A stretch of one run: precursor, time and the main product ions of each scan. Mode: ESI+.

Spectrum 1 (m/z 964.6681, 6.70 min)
{"moz": [166.0704, 301.8700, 302.2069, 302.8910, 303.2314, 304.2996, 305.2892, 348.1335, 386.9047, 389.0491, 607.1888, 671.8129, 685.2664, 685.4334, 686.2410, 686.4374, 687.4361, 688.4691],
 "RelativeIntensity": [16, 41, 14, 16, 14, 21, 16, 13, 14, 16, 19, 16, 13, 100, 14, 60, 34, 18]}

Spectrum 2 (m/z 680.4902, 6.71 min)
{"moz": [243.9029, 327.0868, 383.1750, 384.1552, 405.2027, 439.2030, 440.1998, 495.2628, 496.2663, 517.2521, 551.3203, 551.3618, 552.3167, 607.3972, 608.3914, 664.4402, 677.4409, 678.4448],
 "RelativeIntensity": [19, 36, 26, 24, 19, 44, 26, 100, 36, 20, 46, 30, 25, 79, 19, 19, 39, 40]}

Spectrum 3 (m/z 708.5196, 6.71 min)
{"moz": [123.9525, 139.0646, 227.0859, 255.1035, 308.0598, 313.1638, 364.1784, 383.1465, 439.2065, 474.3085, 495.2633, 551.0056, 551.3326, 552.3370, 553.3231, 607.3871, 608.4070, 665.4586],
 "RelativeIntensity": [33, 26, 24, 26, 32, 26, 25, 37, 100, 24, 68, 23, 67, 44, 33, 76, 29, 28]}

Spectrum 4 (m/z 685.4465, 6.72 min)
{"moz": [108.0911, 129.9983, 145.9111, 253.8301, 330.8549, 375.0948, 440.2083, 462.8682, 493.7516, 493.8577, 512.9874, 531.6589, 552.3436, 553.3810, 619.5010, 657.5121, 673.5623, 683.1053],
 "RelativeIntensity": [82, 100, 77, 72, 66, 68, 100, 72, 68, 83, 74, 68, 85, 75, 72, 68, 68, 83]}

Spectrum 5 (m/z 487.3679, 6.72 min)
{"moz": [96.9159, 149.9390, 164.1114, 238.9056, 246.8677, 248.9139, 272.0948, 298.0333, 299.0960, 305.2090, 322.7668, 384.9065, 415.0287, 456.2592, 461.8069, 472.9681, 485.3056, 487.3617],
 "RelativeIntensity": [7, 8, 12, 7, 10, 8, 8, 9, 7, 7, 9, 7, 10, 9, 7, 9, 9, 100]}

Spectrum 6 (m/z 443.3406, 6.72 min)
{"moz": [80.0180, 161.1267, 167.1261, 174.1348, 291.0754, 317.2873, 323.3571, 352.6866, 353.1757, 353.6729, 354.1002, 354.1713, 354.6841, 355.1759, 355.6711, 360.8207, 361.6567, 364.1705],
 "RelativeIntensity": [51, 67, 65, 53, 55, 61, 62, 64, 65, 61, 60, 100, 49, 47, 47, 48, 48, 53]}

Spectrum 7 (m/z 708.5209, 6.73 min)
{"moz": [302.2018, 322.0235, 383.1376, 384.1555, 439.1944, 440.1916, 445.2981, 495.2608, 496.2707, 497.2576, 551.3275, 552.3179, 553.3375, 553.4138, 607.3866, 608.3912, 656.7520, 684.9168],
 "RelativeIntensity": [23, 23, 36, 23, 44, 24, 24, 49, 36, 36, 47, 38, 25, 28, 100, 29, 23, 27]}

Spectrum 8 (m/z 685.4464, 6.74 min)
{"moz": [130.9943, 329.2356, 384.1343, 387.8137, 397.9680, 429.1398, 439.2015, 441.2090, 496.2653, 500.0478, 529.0609, 542.3459, 545.5906, 563.1725, 567.3461, 643.3920, 682.3211, 685.4361],
 "RelativeIntensity": [1, 1, 1, 1, 2, 1, 1, 1, 2, 1, 1, 2, 1, 1, 1, 1, 2, 100]}

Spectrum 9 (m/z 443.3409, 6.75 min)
{"moz": [164.1269, 165.1203, 180.2014, 182.0228, 188.8605, 191.1431, 233.0755, 245.1480, 262.0516, 278.0732, 295.8251, 331.1799, 352.6832, 353.6926, 354.1741, 399.2236, 401.0550, 430.2166],
 "RelativeIntensity": [63, 47, 56, 58, 51, 47, 49, 64, 56, 52, 60, 63, 93, 100, 66, 52, 50, 50]}

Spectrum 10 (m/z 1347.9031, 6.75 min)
{"moz": [497.0880, 573.7878, 685.4337, 686.4374, 687.4380, 688.4159, 688.4439],
 "RelativeIntensity": [2, 2, 100, 46, 16, 2, 3]}

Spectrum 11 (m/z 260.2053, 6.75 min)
{"moz": [85.9200, 123.1473, 132.0809, 162.1264, 181.8617, 203.1327, 204.1381, 211.8013, 216.1303, 228.1337, 229.1451, 230.1538, 230.2069, 235.1260, 242.1841, 244.1692, 245.1748, 260.2025],
 "RelativeIntensity": [7, 7, 8, 7, 7, 7, 12, 7, 8, 11, 29, 26, 9, 14, 7, 76, 37, 100]}

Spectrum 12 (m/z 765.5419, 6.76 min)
{"moz": [79.0826, 108.0851, 149.1361, 194.0820, 220.9349, 281.8864, 299.9817, 367.2921, 400.0791, 478.1119, 483.3704, 502.1373, 515.3169, 523.3722, 676.6869, 685.4340, 726.4113, 765.5354],
 "RelativeIntensity": [10, 8, 9, 8, 9, 8, 7, 10, 9, 7, 7, 8, 7, 7, 7, 15, 8, 100]}

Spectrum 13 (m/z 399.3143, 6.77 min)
{"moz": [107.0487, 131.0534, 146.0603, 147.1153, 161.0686, 191.1432, 234.1338, 238.9702, 262.0439, 271.0977, 278.0696, 280.0911, 281.0946, 301.1718, 324.6576, 361.2897, 396.3373, 399.3101],
 "RelativeIntensity": [14, 11, 15, 18, 13, 17, 12, 18, 11, 14, 12, 13, 12, 13, 23, 13, 18, 100]}

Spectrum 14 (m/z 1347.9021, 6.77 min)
{"moz": [664.4686, 685.4341, 686.4354, 687.4400, 688.5189],
 "RelativeIntensity": [3, 100, 37, 10, 2]}

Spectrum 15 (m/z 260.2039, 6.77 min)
{"moz": [91.0985, 147.1181, 155.0759, 161.9340, 174.1258, 189.1503, 193.8739, 202.8914, 209.9946, 229.1444, 231.1618, 240.1470, 242.1498, 244.1674, 245.1725, 245.9492, 246.1696, 260.2052],
 "RelativeIntensity": [32, 26, 39, 25, 32, 32, 30, 25, 29, 46, 28, 27, 33, 80, 76, 33, 30, 100]}

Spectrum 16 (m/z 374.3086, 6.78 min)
{"moz": [131.9595, 132.9330, 156.9977, 158.0893, 174.1322, 231.0922, 263.1608, 270.2006, 278.8368, 281.1780, 285.0056, 285.1669, 286.1660, 288.1457, 307.1524, 320.3721, 368.3490, 370.1273],
 "RelativeIntensity": [66, 89, 70, 30, 100, 49, 79, 76, 74, 68, 70, 59, 62, 74, 66, 59, 68, 85]}

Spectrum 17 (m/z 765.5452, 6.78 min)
{"moz": [125.1006, 202.1097, 230.9198, 288.9267, 299.0651, 460.1362, 463.3566, 475.2564, 561.2323, 569.3049, 677.2505, 685.4299, 686.2615, 686.4385, 739.4767, 748.4230, 761.6465, 765.5390],
 "RelativeIntensity": [19, 21, 16, 22, 25, 16, 15, 25, 18, 16, 17, 62, 17, 27, 19, 17, 18, 100]}

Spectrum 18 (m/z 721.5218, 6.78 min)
{"moz": [147.1181, 252.0418, 279.1160, 282.7421, 329.2496, 394.4377, 439.1934, 495.2682, 511.1680, 514.9730, 551.3113, 575.1753, 607.3856, 608.3808, 664.4560, 685.4318, 703.4642, 718.2370],
 "RelativeIntensity": [7, 9, 7, 7, 7, 10, 8, 17, 9, 7, 7, 8, 16, 7, 7, 100, 10, 10]}

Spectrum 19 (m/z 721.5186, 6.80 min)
{"moz": [178.1045, 184.9069, 307.1103, 311.2924, 369.3731, 371.1655, 385.1731, 421.2716, 433.2454, 495.1764, 495.2697, 551.3264, 609.0923, 681.6440, 685.4324, 685.5208, 687.4137, 718.7966],
 "RelativeIntensity": [9, 9, 9, 9, 8, 11, 10, 9, 9, 9, 19, 33, 10, 9, 100, 11, 8, 9]}

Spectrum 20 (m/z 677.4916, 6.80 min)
{"moz": [63.0529, 140.1087, 147.1108, 363.1768, 383.1451, 391.1595, 439.1984, 440.1962, 481.2549, 494.8177, 495.2672, 496.2655, 551.3256, 552.3261, 553.3386, 563.2847, 607.3955, 608.3945],
 "RelativeIntensity": [23, 16, 17, 23, 22, 20, 57, 17, 25, 17, 100, 21, 61, 22, 17, 20, 45, 20]}

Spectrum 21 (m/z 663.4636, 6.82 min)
{"moz": [147.1158, 251.0465, 307.1098, 327.0779, 328.0844, 383.1416, 384.1425, 439.2030, 440.2035, 441.2112, 495.2635, 496.2679, 497.2675, 551.3262, 552.3277, 607.3863, 608.3929, 663.4693],
 "RelativeIntensity": [7, 13, 8, 39, 9, 100, 21, 92, 38, 7, 96, 28, 5, 30, 16, 11, 5, 6]}

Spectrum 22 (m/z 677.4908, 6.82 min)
{"moz": [107.9692, 251.0466, 282.1703, 314.1720, 328.1061, 347.2207, 383.1358, 384.1501, 439.2035, 481.2739, 495.2663, 551.3284, 552.3369, 607.3965, 608.3967, 663.4465, 674.3743, 677.4843],
 "RelativeIntensity": [6, 8, 5, 6, 5, 6, 21, 9, 13, 9, 28, 28, 9, 13, 8, 11, 7, 100]}

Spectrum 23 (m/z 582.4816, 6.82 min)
{"moz": [102.0911, 103.0972, 108.8458, 123.1189, 140.0806, 179.1582, 211.0948, 311.2940, 312.2926, 343.1974, 368.3517, 369.3502, 394.3734, 395.3754, 450.2725, 469.2061, 515.3348, 582.4896],
 "RelativeIntensity": [29, 16, 20, 15, 16, 17, 29, 40, 31, 16, 100, 38, 20, 14, 17, 15, 14, 15]}

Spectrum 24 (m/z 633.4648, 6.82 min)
{"moz": [211.9808, 226.9510, 265.1990, 272.2035, 284.8311, 312.2488, 360.3147, 374.2900, 381.7700, 437.1922, 437.2367, 450.5428, 451.3585, 475.5042, 503.7216, 586.3483, 620.8399, 631.3637],
 "RelativeIntensity": [37, 38, 36, 35, 31, 31, 36, 37, 34, 35, 100, 42, 33, 33, 34, 31, 37, 80]}

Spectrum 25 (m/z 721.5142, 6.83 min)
{"moz": [117.0837, 135.0017, 217.0940, 287.2379, 294.1637, 388.1272, 439.2129, 440.2020, 478.7213, 495.2561, 520.1851, 543.3566, 552.3575, 607.3974, 663.4330, 683.0437, 685.4340, 721.5066],
 "RelativeIntensity": [5, 8, 6, 6, 6, 6, 7, 6, 6, 11, 7, 6, 6, 20, 12, 7, 100, 10]}

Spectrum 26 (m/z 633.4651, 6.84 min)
{"moz": [147.0796, 165.8935, 187.1412, 204.9806, 219.1132, 230.1161, 253.8558, 270.1288, 354.1717, 437.2412, 438.3123, 456.8806, 521.4294, 550.5712, 569.3671, 596.7682, 630.7476, 633.4566],
 "RelativeIntensity": [3, 2, 2, 3, 3, 2, 2, 2, 2, 4, 2, 2, 2, 2, 3, 2, 3, 100]}

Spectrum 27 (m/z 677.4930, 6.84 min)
{"moz": [184.8206, 307.1031, 383.1359, 384.1577, 421.6685, 438.1789, 439.2004, 440.2048, 462.3207, 495.2684, 496.2687, 502.4269, 551.3276, 551.3337, 552.3324, 607.3791, 614.3702, 663.4492],
 "RelativeIntensity": [19, 18, 37, 19, 19, 18, 100, 44, 19, 71, 46, 19, 55, 88, 25, 44, 20, 29]}

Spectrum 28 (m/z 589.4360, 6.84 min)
{"moz": [139.1024, 165.7935, 203.2177, 231.1015, 251.1770, 269.2234, 276.0125, 288.2076, 351.1181, 374.1013, 391.2388, 418.1937, 429.3128, 437.4168, 461.0634, 521.0887, 528.3146, 587.4263],
 "RelativeIntensity": [63, 71, 97, 62, 58, 72, 71, 72, 100, 65, 65, 62, 57, 83, 57, 80, 65, 57]}

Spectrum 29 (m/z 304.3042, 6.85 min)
{"moz": [91.0549, 106.0627, 117.0407, 139.1517, 148.0879, 148.1073, 150.9498, 204.1665, 207.1262, 212.2423, 222.9569, 224.0221, 257.1421, 277.0916, 285.1805, 301.8805, 302.1918, 304.3044],
 "RelativeIntensity": [73, 38, 53, 48, 23, 38, 38, 35, 40, 54, 45, 39, 43, 39, 34, 29, 38, 100]}

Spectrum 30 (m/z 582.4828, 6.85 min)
{"moz": [102.0873, 111.0453, 158.9715, 166.1653, 177.1048, 179.0756, 227.1429, 244.1859, 271.1208, 280.7979, 312.2980, 368.3504, 369.0219, 369.3481, 379.2154, 405.7879, 438.7541, 498.5887],
 "RelativeIntensity": [23, 28, 31, 33, 29, 31, 22, 32, 25, 21, 21, 100, 26, 36, 23, 22, 27, 23]}

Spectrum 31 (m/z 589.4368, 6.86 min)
{"moz": [107.0859, 135.0989, 149.0583, 175.1318, 191.1402, 245.0731, 250.1781, 279.3091, 334.2146, 355.2400, 393.2173, 420.7903, 466.0513, 469.3096, 523.3355, 526.3905, 562.3634, 589.4282],
 "RelativeIntensity": [3, 3, 3, 3, 3, 3, 3, 3, 3, 3, 7, 3, 3, 3, 3, 3, 3, 100]}

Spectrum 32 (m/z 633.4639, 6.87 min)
{"moz": [142.9121, 205.0661, 218.0245, 226.9540, 229.1059, 237.1464, 259.8588, 261.1277, 325.2570, 354.2916, 376.2794, 409.2552, 419.7744, 435.2758, 437.2368, 526.4042, 631.3076, 631.4777],
 "RelativeIntensity": [68, 90, 95, 90, 77, 70, 90, 77, 84, 100, 65, 63, 67, 81, 63, 77, 65, 70]}

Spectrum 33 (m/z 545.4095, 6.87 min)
{"moz": [107.0509, 119.0734, 134.0875, 174.0877, 184.1177, 207.0431, 211.0343, 214.1626, 229.0396, 249.0900, 311.2086, 323.2357, 335.8700, 345.0840, 395.3042, 401.2262, 464.9306, 545.4019],
 "RelativeIntensity": [9, 7, 8, 11, 7, 7, 8, 8, 8, 7, 7, 12, 8, 9, 8, 7, 9, 100]}

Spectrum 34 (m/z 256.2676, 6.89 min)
{"moz": [56.0806, 70.9794, 102.0933, 131.0047, 135.9655, 147.1136, 159.1198, 171.0316, 171.1040, 172.1004, 172.1735, 184.1219, 201.0419, 204.0927, 211.1414, 233.0239, 236.8861, 254.2462],
 "RelativeIntensity": [30, 32, 100, 32, 32, 31, 31, 30, 76, 30, 33, 43, 32, 40, 36, 31, 30, 35]}

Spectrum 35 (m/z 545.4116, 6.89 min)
{"moz": [138.0131, 177.1659, 179.1104, 197.1217, 255.9182, 262.9256, 305.1922, 325.0958, 330.8845, 349.1878, 365.3000, 469.5644, 476.8683, 477.1682, 479.7019, 527.5925, 542.1792, 543.3838],
 "RelativeIntensity": [52, 52, 51, 65, 50, 43, 48, 67, 48, 100, 61, 64, 45, 60, 57, 46, 44, 55]}

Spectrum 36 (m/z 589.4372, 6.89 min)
{"moz": [114.0500, 117.0903, 179.1077, 181.1726, 182.1114, 195.1038, 197.1133, 206.0822, 249.0777, 261.0700, 337.2265, 343.1939, 345.1915, 386.1694, 535.3237, 578.6180, 587.4461, 589.4311],
 "RelativeIntensity": [7, 8, 9, 8, 10, 8, 7, 7, 9, 9, 7, 7, 11, 8, 8, 9, 7, 100]}

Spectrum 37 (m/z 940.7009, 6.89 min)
{"moz": [258.9679, 276.2173, 282.1472, 282.2943, 320.9785, 358.7413, 485.3329, 562.0444, 569.3248, 592.2896, 608.8384, 685.4339, 686.3251, 686.4321, 686.5270, 687.4376, 703.4525, 792.4655],
 "RelativeIntensity": [8, 8, 7, 7, 7, 8, 7, 8, 7, 7, 8, 100, 9, 68, 8, 24, 8, 9]}

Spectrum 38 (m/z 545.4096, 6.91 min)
{"moz": [200.9347, 251.1203, 287.9232, 295.1956, 303.2620, 334.7441, 379.7042, 382.3615, 389.1632, 399.7010, 408.1249, 415.2240, 417.3193, 460.3716, 503.3065, 505.3401, 506.1503, 545.4067],
 "RelativeIntensity": [5, 5, 6, 6, 10, 6, 5, 7, 6, 5, 7, 5, 5, 5, 6, 6, 9, 100]}

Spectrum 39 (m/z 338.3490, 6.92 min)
{"moz": [109.1013, 121.0996, 135.1244, 137.0990, 149.0851, 150.0939, 152.1023, 177.1553, 178.9692, 189.2382, 195.0904, 195.1288, 196.0919, 214.7719, 222.7966, 224.1262, 225.1302, 336.2519],
 "RelativeIntensity": [6, 6, 6, 8, 10, 14, 6, 7, 6, 7, 18, 6, 8, 6, 6, 100, 16, 28]}

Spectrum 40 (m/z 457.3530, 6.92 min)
{"moz": [83.9427, 123.0833, 133.9839, 147.0387, 176.9646, 187.1413, 204.8782, 227.0471, 233.1575, 241.9767, 248.9802, 259.2369, 261.1310, 317.1212, 327.2416, 346.7537, 364.8512, 457.3526],
 "RelativeIntensity": [10, 14, 10, 10, 10, 11, 14, 12, 10, 10, 10, 11, 20, 12, 12, 13, 14, 100]}

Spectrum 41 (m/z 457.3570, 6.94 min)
{"moz": [171.0990, 173.1461, 179.1820, 229.0545, 240.1501, 258.1354, 288.8489, 300.1848, 313.1918, 317.1917, 350.2272, 352.6748, 369.0370, 392.2037, 409.3597, 434.3749, 436.1396, 457.3509],
 "RelativeIntensity": [7, 8, 10, 7, 9, 6, 7, 7, 7, 7, 7, 11, 7, 7, 8, 9, 6, 100]}

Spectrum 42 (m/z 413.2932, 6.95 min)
{"moz": [69.0227, 84.9981, 117.0621, 133.0248, 147.1182, 148.1193, 202.0984, 214.1741, 224.1173, 231.9432, 251.0145, 269.0241, 288.0478, 325.1599, 336.2347, 363.1952, 369.2740, 413.2925],
 "RelativeIntensity": [41, 33, 36, 34, 35, 33, 29, 29, 43, 34, 27, 47, 30, 29, 28, 45, 32, 100]}

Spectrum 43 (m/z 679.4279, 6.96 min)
{"moz": [219.1726, 307.1071, 327.0780, 383.1393, 439.2018, 440.2007, 495.2646, 495.3541, 496.2626, 551.3251, 552.3338, 593.2047, 607.3958, 608.3892, 609.3790, 663.4526, 677.4058, 677.4517],
 "RelativeIntensity": [13, 16, 13, 18, 49, 25, 54, 12, 72, 100, 48, 12, 45, 34, 17, 20, 13, 19]}

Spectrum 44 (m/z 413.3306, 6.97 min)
{"moz": [123.0787, 132.0876, 138.0644, 194.9535, 200.1002, 203.1155, 216.0687, 217.1114, 220.8784, 223.2095, 251.2431, 265.0984, 269.0242, 293.0518, 301.1671, 303.7124, 396.4326, 413.3246],
 "RelativeIntensity": [17, 13, 15, 12, 13, 15, 15, 13, 14, 12, 13, 14, 11, 13, 11, 13, 16, 100]}

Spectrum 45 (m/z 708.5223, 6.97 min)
{"moz": [370.4300, 376.3125, 383.1294, 384.1464, 439.2004, 440.2132, 495.2656, 496.2715, 551.3252, 552.3326, 553.3331, 607.3879, 608.3942, 609.3926, 656.2714, 663.4529, 664.4647, 705.4294],
 "RelativeIntensity": [20, 21, 38, 21, 61, 23, 75, 57, 100, 34, 38, 96, 24, 30, 28, 45, 27, 30]}

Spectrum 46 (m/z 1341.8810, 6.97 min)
{"moz": [439.1834, 495.2675, 551.3171, 553.3284, 607.1985, 607.3832, 608.3882, 609.3927, 663.4481, 664.4586, 665.4631, 679.4165, 680.4177, 681.4227, 685.0288, 685.4341, 686.4406, 687.4458],
 "RelativeIntensity": [3, 3, 9, 4, 3, 6, 6, 3, 15, 5, 4, 43, 23, 8, 3, 100, 28, 3]}

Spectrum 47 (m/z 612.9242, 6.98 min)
{"moz": [117.0912, 128.9543, 129.0968, 153.0256, 195.8911, 228.0827, 265.1146, 277.9303, 312.2346, 313.1426, 335.1991, 337.1989, 409.2470, 418.9998, 463.2282, 496.4045, 529.3717, 611.4137],
 "RelativeIntensity": [88, 85, 85, 87, 87, 100, 96, 87, 88, 100, 94, 85, 85, 94, 85, 83, 88, 94]}

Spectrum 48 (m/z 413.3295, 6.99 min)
{"moz": [119.0149, 147.1154, 153.0504, 194.9509, 212.9702, 213.1475, 251.0163, 267.1930, 270.0178, 270.7836, 284.1834, 305.0427, 306.0377, 333.8271, 337.2212, 361.1163, 366.4154, 396.4153],
 "RelativeIntensity": [49, 100, 35, 47, 35, 35, 49, 45, 36, 32, 32, 50, 41, 36, 44, 34, 46, 62]}

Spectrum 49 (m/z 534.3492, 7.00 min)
{"moz": [129.0472, 133.0663, 142.9336, 156.9480, 162.9917, 189.1616, 222.1050, 239.1337, 249.1499, 251.9600, 269.1551, 281.1751, 341.8126, 407.2931, 422.2016, 422.2300, 446.3158, 463.2960],
 "RelativeIntensity": [41, 53, 40, 43, 49, 47, 43, 39, 39, 39, 40, 45, 52, 42, 100, 48, 43, 50]}

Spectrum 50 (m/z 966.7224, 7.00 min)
{"moz": [224.1593, 300.1886, 303.8789, 304.2977, 305.8810, 307.2645, 308.1512, 309.1373, 396.3300, 497.8029, 537.1257, 579.7916, 591.0308, 607.3905, 685.4349, 686.4402, 687.4432, 688.4465],
 "RelativeIntensity": [12, 11, 12, 13, 17, 10, 10, 13, 12, 13, 10, 11, 14, 10, 100, 78, 11, 12]}

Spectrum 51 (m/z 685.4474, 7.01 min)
{"moz": [176.9246, 248.7601, 281.0479, 319.3434, 383.1476, 421.2573, 440.2076, 441.2059, 496.2659, 498.2761, 578.2246, 609.3598, 609.6234, 616.4435, 680.5226, 682.9287, 683.3954, 683.4377],
 "RelativeIntensity": [44, 50, 46, 42, 60, 50, 100, 73, 55, 52, 41, 48, 41, 41, 46, 45, 47, 81]}

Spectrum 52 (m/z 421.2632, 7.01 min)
{"moz": [49.9517, 147.1165, 153.0534, 154.0836, 163.0779, 171.0630, 171.1290, 197.0851, 198.1315, 238.9333, 294.1907, 309.1279, 310.1208, 311.1206, 325.1383, 353.1758, 365.1968, 419.2965],
 "RelativeIntensity": [30, 49, 100, 36, 25, 28, 26, 26, 27, 28, 26, 56, 47, 27, 30, 59, 28, 25]}

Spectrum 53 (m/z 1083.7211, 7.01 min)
{"moz": [309.1336, 421.2556, 422.2594, 423.2591, 425.2831, 685.4283, 686.4406, 687.4442],
 "RelativeIntensity": [5, 100, 24, 6, 9, 11, 10, 2]}

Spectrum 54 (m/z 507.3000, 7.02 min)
{"moz": [105.0661, 133.0657, 151.0744, 164.9258, 179.0705, 180.0751, 197.0799, 200.1002, 226.9538, 253.1506, 311.2927, 336.1491, 395.1704, 396.1754, 421.2474, 447.2704, 505.3387, 507.2966],
 "RelativeIntensity": [32, 26, 89, 21, 100, 21, 93, 21, 22, 38, 22, 26, 30, 36, 21, 61, 43, 36]}

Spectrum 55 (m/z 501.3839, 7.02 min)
{"moz": [111.0744, 132.0670, 137.1352, 141.1284, 151.0720, 165.0856, 166.1011, 179.0278, 179.0704, 195.0646, 197.0907, 275.2689, 282.1935, 335.2682, 335.7531, 441.2838, 461.9054, 498.3396],
 "RelativeIntensity": [59, 69, 42, 42, 44, 100, 50, 46, 60, 44, 73, 44, 43, 43, 66, 59, 43, 53]}

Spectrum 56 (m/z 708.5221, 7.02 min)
{"moz": [111.0180, 172.1158, 184.8854, 231.1013, 315.2168, 383.1397, 399.9194, 439.2021, 440.1921, 485.8189, 495.2636, 496.2656, 551.3249, 552.3364, 607.3856, 608.3959, 663.4446, 664.4464],
 "RelativeIntensity": [19, 20, 20, 19, 20, 32, 19, 38, 21, 20, 100, 36, 46, 22, 59, 55, 20, 19]}

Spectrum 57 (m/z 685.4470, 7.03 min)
{"moz": [262.0934, 308.1161, 328.0989, 367.2691, 384.1418, 431.2904, 489.8239, 495.2575, 496.2651, 531.0723, 560.6058, 574.3884, 609.3912, 613.9067, 646.3737, 657.4420, 683.1425, 683.4286],
 "RelativeIntensity": [64, 70, 59, 56, 79, 53, 54, 68, 77, 55, 54, 56, 59, 56, 79, 68, 69, 100]}

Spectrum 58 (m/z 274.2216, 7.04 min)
{"moz": [126.8409, 134.0507, 147.1231, 174.0871, 199.1330, 217.1438, 219.1582, 228.1357, 232.1010, 242.1540, 242.1598, 243.1626, 244.1663, 245.1770, 258.1834, 258.2269, 259.1880, 260.1917],
 "RelativeIntensity": [6, 6, 7, 7, 6, 9, 6, 6, 5, 6, 5, 18, 17, 20, 100, 6, 43, 11]}

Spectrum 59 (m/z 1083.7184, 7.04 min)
{"moz": [153.0570, 171.0655, 171.1352, 227.1288, 343.1347, 364.2089, 396.4447, 419.2759, 421.2559, 422.2566, 422.3727, 423.2651, 423.3296, 424.4810, 425.2887, 426.2952, 685.4310, 686.4253],
 "RelativeIntensity": [8, 3, 2, 4, 2, 2, 2, 2, 100, 26, 2, 9, 2, 2, 23, 3, 11, 6]}

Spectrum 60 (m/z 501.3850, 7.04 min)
{"moz": [135.0410, 156.0665, 163.1111, 182.1355, 203.1043, 208.1367, 209.1304, 213.1560, 216.0922, 226.1511, 234.1157, 274.7410, 307.2085, 351.2562, 392.2054, 426.1804, 445.3405, 491.3669],
 "RelativeIntensity": [52, 55, 54, 64, 75, 100, 55, 61, 59, 90, 75, 57, 54, 57, 88, 54, 78, 57]}

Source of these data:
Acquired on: maXis
Study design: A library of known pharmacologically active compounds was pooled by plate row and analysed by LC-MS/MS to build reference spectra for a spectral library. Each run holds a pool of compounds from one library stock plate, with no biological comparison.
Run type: standard
Extract: methanol
Dose: 10 µM
Project: NIH Pharmacologically Active Library
MassIVE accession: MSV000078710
